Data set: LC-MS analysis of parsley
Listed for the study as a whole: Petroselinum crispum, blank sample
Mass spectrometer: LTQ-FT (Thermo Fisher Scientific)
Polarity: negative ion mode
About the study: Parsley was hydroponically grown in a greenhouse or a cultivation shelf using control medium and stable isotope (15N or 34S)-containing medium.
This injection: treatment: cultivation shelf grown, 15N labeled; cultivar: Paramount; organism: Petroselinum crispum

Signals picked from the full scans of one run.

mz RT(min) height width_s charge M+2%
861.2458 57.76 3.1e4 18 1 17
1087.3099 57.84 2.7e4 18 1 25
1029.2680 57.95 7.9e4 29 1 17
663.2235 57.95 4.7e4 22 1 9
577.2867 57.95 2.7e4 16 1 -
1135.3636 57.95 2.0e4 22 1 -
1121.2786 57.99 2.1e4 22 1 -
925.4812 58.03 2.4e4 18 1 -
1205.3371 58.11 2.5e4 12 1 18
933.3191 58.21 5.1e4 14 1 16
735.2147 58.21 3.2e4 24 1 15
664.2787 58.27 5.3e4 15 - -
589.3228 58.35 2.7e4 16 1 -
681.2702 58.35 2.5e4 19 - -
903.3089 58.35 2.1e4 23 1 -
857.2512 58.39 7.9e4 16 1 11
513.1401 58.39 7.1e4 33 1 -
605.1514 58.54 3.4e4 39 1 -
669.3852 58.54 3.0e4 19 1 9
949.3137 58.54 2.3e4 16 1 15
523.2186 58.54 2.2e4 16 1 -
577.2868 58.62 2.9e4 14 1 -
663.2596 58.74 5.4e4 16 1 7
979.3250 58.84 8.6e4 16 1 18
755.3709 58.84 6.1e4 12 1 10
933.3187 58.84 5.7e4 16 1 22
379.1973 58.84 4.7e4 16 1 -
333.1917 58.84 4.5e4 16 1 -
779.1820 58.84 4.3e4 16 1 7
327.2177 58.84 3.0e4 21 1 -
689.2080 58.92 4.6e4 18 1 6
735.2136 58.92 2.9e4 16 1 -
599.2709 59.00 3.6e4 20 1 -
857.2513 59.04 2.7e4 18 1 11
782.2344 59.04 2.1e4 20 2 -
645.2493 59.11 9.3e4 20 1 -
1205.4049 59.18 6.2e4 17 1 23
646.2679 59.18 5.1e4 17 - -
763.2088 59.18 2.8e4 17 1 -
1173.3106 59.25 3.8e4 69 - -
